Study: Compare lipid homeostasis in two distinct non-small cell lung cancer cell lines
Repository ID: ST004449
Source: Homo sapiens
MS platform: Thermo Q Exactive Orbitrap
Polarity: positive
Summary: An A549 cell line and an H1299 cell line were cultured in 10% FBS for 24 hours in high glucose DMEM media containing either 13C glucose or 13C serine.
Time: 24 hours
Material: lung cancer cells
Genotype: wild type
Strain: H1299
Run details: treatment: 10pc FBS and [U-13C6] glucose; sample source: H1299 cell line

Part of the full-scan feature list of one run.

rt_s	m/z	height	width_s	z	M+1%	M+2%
806	875.8696	5.5e5	16	-	-	-
806	940.6817	4.4e5	7	-	-	-
806	847.6048	3.9e5	6	-	-	-
806	870.8529	3.5e5	8	-	-	-
806	755.5518	2.2e6	4	-	-	-
806	878.8791	5.1e5	19	-	-	-
807	778.5376	1.8e6	5	1	59	-
807	815.9915	6.5e5	9	2	111	-
807	1177.8298	5.2e5	8	1	73	-
807	783.5537	4.4e5	4	-	-	-
807	770.5093	1.8e6	6	1	51	-
807	773.5199	1.1e6	4	1	44	-
807	657.2347	1.0e6	6	1	40	-
807	889.9161	4.0e5	13	-	-	-
807	607.5077	3.9e5	4	-	-	-
807	1505.2558	3.8e5	4	1	116	76
807	671.2808	3.4e5	4	-	-	-
808	1194.8180	2.0e6	5	1	93	41
808	974.7500	9.3e5	10	-	-	-
808	881.8891	6.9e5	18	-	-	-
808	670.4443	6.4e5	6	2	70	-
808	867.8422	5.7e5	15	-	-	-
808	774.5652	5.6e5	4	-	-	-
808	777.5744	5.1e5	4	-	-	-
808	762.5428	4.1e5	5	-	-	-
808	1505.1656	3.8e5	6	-	-	-
809	692.5219	1.6e6	5	1	54	-
809	868.6061	1.0e6	8	1	56	-
809	877.8764	7.0e5	12	-	-	-
809	1092.8875	5.5e5	28	-	-	-
809	876.8727	5.2e5	16	-	-	-
809	569.2992	4.7e5	52	-	-	-
809	758.5695	2.6e6	5	-	-	-
809	879.8824	7.7e5	16	-	-	-
809	1504.2536	3.5e5	3	-	-	-
809	1477.1593	3.5e5	3	1	110	-
809	1511.1758	3.5e5	2	1	121	-
809	702.5563	3.2e5	5	-	-	-
810	884.6161	2.9e6	5	1	60	65
810	788.5583	1.0e6	5	1	54	-
810	1468.1282	5.5e5	4	1	68	-
810	1471.1388	5.3e5	4	-	-	-
810	798.6102	3.9e5	2	-	-	-
810	1473.1440	3.7e5	2	-	-	-
810	601.4860	3.3e5	4	-	-	-
810	884.8995	3.3e5	15	-	-	-
810	712.5862	4.9e5	4	-	-	-
810	866.8390	4.5e5	18	-	-	-
810	788.6594	4.3e5	3	-	-	-
810	869.8493	3.9e5	19	-	-	-
810	874.8663	3.6e5	12	-	-	-
810	1547.1698	3.3e5	7	-	-	-
811	704.5586	2.9e6	5	1	45	-
811	803.6268	2.9e6	4	1	63	-
811	801.6202	2.0e6	4	1	69	-
811	794.5970	1.3e6	4	-	-	-
811	1448.0476	8.2e5	4	1	97	-
811	690.6181	7.0e5	6	1	58	-
811	732.5553	2.6e6	5	-	-	-
811	731.5526	2.6e6	4	-	-	-
811	842.5689	2.3e6	5	1	47	36
811	809.6466	1.3e6	4	-	-	-
811	846.6001	9.3e5	4	-	-	-
811	583.5081	9.0e5	4	1	51	-
811	669.3337	8.4e5	4	-	-	-
811	852.7922	5.4e5	17	-	-	-
811	550.2167	3.8e5	5	-	-	-
812	824.6472	2.8e6	6	-	-	-
812	734.9658	2.4e6	4	2	85	-
812	818.6273	2.4e6	4	-	-	-
812	860.6159	2.1e6	6	1	55	67
812	863.6264	2.0e6	5	1	67	83
812	824.6075	9.5e5	8	-	-	-
812	849.6099	7.5e5	4	-	-	-
812	757.5476	7.5e5	2	-	-	-
812	878.8169	5.7e5	14	1	59	-
812	593.5604	5.5e5	2	-	-	-
812	851.6170	4.5e5	4	-	-	-
812	867.6387	3.8e5	4	-	-	-
812	832.6409	3.6e5	13	-	-	-
812	819.6308	2.4e6	4	-	-	-
812	771.5648	2.1e6	2	-	-	-
812	552.5615	1.3e6	4	-	-	-
812	1468.9253	9.8e5	4	1	87	48
812	1265.8454	9.5e5	4	1	50	-
812	570.5723	8.0e5	4	-	-	-
812	1502.1669	5.1e5	3	1	85	-
813	769.5575	3.2e6	4	-	-	-
813	700.5271	2.0e6	8	1	38	16
813	725.9602	1.2e6	3	2	52	-
813	709.5833	7.6e5	5	-	-	-
813	1497.1531	6.9e5	3	1	133	-
813	703.5373	4.9e5	8	-	-	-
813	785.6470	2.0e6	4	-	-	-
813	825.6102	1.4e6	9	-	-	-
813	706.5739	1.4e6	4	1	51	-
813	827.6168	1.0e6	8	1	55	-
813	1484.1040	8.3e5	4	1	103	-
813	1583.2213	7.1e5	3	1	91	-
813	1586.2302	6.3e5	2	1	80	-
813	1495.1436	6.3e5	4	-	-	-
813	1487.1138	5.7e5	4	1	83	-
813	1580.2107	5.5e5	3	-	-	-
813	1505.1779	4.9e5	2	1	60	-
814	794.6025	1.5e6	3	-	-	-
814	1573.1888	9.1e5	4	1	67	-
814	1507.1854	7.1e5	3	1	70	107
814	1513.2098	6.6e5	3	1	91	103
814	1576.1964	5.9e5	2	-	-	-
814	1517.2215	5.4e5	4	1	75	-
814	747.5991	2.7e6	6	1	54	-
814	1563.3064	8.6e5	6	-	-	-
814	1525.2449	3.5e5	3	-	-	-
815	1570.1782	8.5e5	4	-	-	-
815	1555.1899	5.1e5	7	-	-	-
815	1557.1971	6.2e5	6	-	-	-
816	798.6002	2.8e6	15	-	-	-
816	786.5786	2.7e6	4	1	35	66
816	822.6007	2.2e6	12	1	58	-
816	755.6266	9.5e5	6	-	-	-
816	1564.3094	8.2e5	5	1	84	-
816	1501.1953	5.8e5	5	-	-	-
816	1552.1725	4.4e5	4	-	-	-
816	1543.1530	3.6e5	4	-	-	-
816	802.6126	1.1e6	7	-	-	-
816	692.6019	1.0e6	4	-	-	-
816	1487.1489	8.6e5	3	1	122	99
816	741.6149	7.9e5	6	-	-	-
816	1497.1817	7.7e5	3	-	-	-
816	743.6242	7.0e5	10	-	-	-
816	798.5397	6.7e5	7	-	-	-
817	790.5926	1.9e6	7	-	-	-
817	735.5971	1.9e6	10	-	-	-
817	737.6024	1.3e6	4	1	68	67
817	803.6150	9.8e5	6	-	-	-
817	1482.1291	8.2e5	6	1	121	81
817	821.6160	2.4e6	5	1	54	-
817	744.6265	6.9e5	4	-	-	-
817	1510.1221	6.3e5	4	-	-	-
817	745.6313	5.5e5	9	-	-	-
817	1516.1404	4.6e5	4	-	-	-
818	724.5578	3.2e6	6	-	-	-
818	725.5603	2.7e6	7	-	-	-
818	801.6104	2.0e6	9	-	-	-
818	691.5981	2.0e6	7	-	-	-
818	1478.1168	1.3e6	5	1	99	-
818	757.5690	1.0e6	3	-	-	-
818	688.5270	9.8e5	4	-	-	-
818	740.6129	7.5e5	5	-	-	-
818	580.5288	4.1e5	6	-	-	-
818	854.6374	4.0e5	4	-	-	-
818	577.4952	3.2e5	4	-	-	-
818	818.6055	2.9e6	6	1	52	-
818	759.5746	1.6e6	6	-	-	-
818	780.5538	1.0e6	8	1	54	-
818	1513.1322	9.6e5	6	1	69	-
818	1481.1261	8.8e5	6	-	-	-
818	1486.1451	8.3e5	4	-	-	-
818	866.6360	8.2e5	13	-	-	-
818	829.6634	7.0e5	6	-	-	-
818	1494.1702	6.7e5	6	1	148	-
818	733.5574	5.2e5	5	-	-	-
819	577.5189	1.4e6	7	1	47	-
819	848.6181	1.4e6	9	1	64	54
819	736.6000	1.2e6	9	-	-	-
819	740.5204	1.2e6	7	1	56	-
819	784.5703	1.0e6	5	-	-	-
819	759.7149	7.3e5	8	-	-	-
819	1511.1268	6.3e5	5	-	-	-
819	540.5348	4.2e5	2	-	-	-
820	824.6483	2.5e6	5	-	-	-
820	818.6273	1.7e6	5	-	-	-
820	844.6060	1.0e6	9	1	72	104
820	690.6181	7.5e5	12	1	64	-
820	812.6670	5.9e5	4	1	75	-
820	733.6219	5.9e5	6	-	-	-
820	862.8263	4.1e5	4	-	-	-
820	759.6226	1.0e6	5	-	-	-
820	851.6271	8.2e5	8	-	-	-
820	660.6132	4.8e5	5	-	-	-
820	1092.8884	4.5e5	4	-	-	-
821	751.5948	2.0e6	6	1	52	27
821	758.6192	1.1e6	5	-	-	-
821	756.6119	6.6e5	5	-	-	-
821	754.6049	6.5e5	3	-	-	-
821	755.6088	5.4e5	3	-	-	-
821	612.1809	4.5e5	12	-	-	-
821	868.6069	4.0e5	4	-	-	-
821	854.7994	3.7e5	3	-	-	-
821	1546.1781	2.3e6	5	1	107	92
821	757.6169	8.1e5	6	-	-	-
821	737.6043	6.7e5	4	-	-	-
821	1507.1423	6.4e5	6	1	88	-
821	1578.2832	6.0e5	5	1	87	-
821	818.5693	4.8e5	6	-	-	-
821	1505.1357	4.6e5	3	1	88	-
822	809.6558	2.0e6	4	1	41	50
822	807.6488	1.7e6	7	1	78	-
822	806.6441	1.7e6	9	-	-	-
822	1605.3042	4.9e5	5	-	-	-
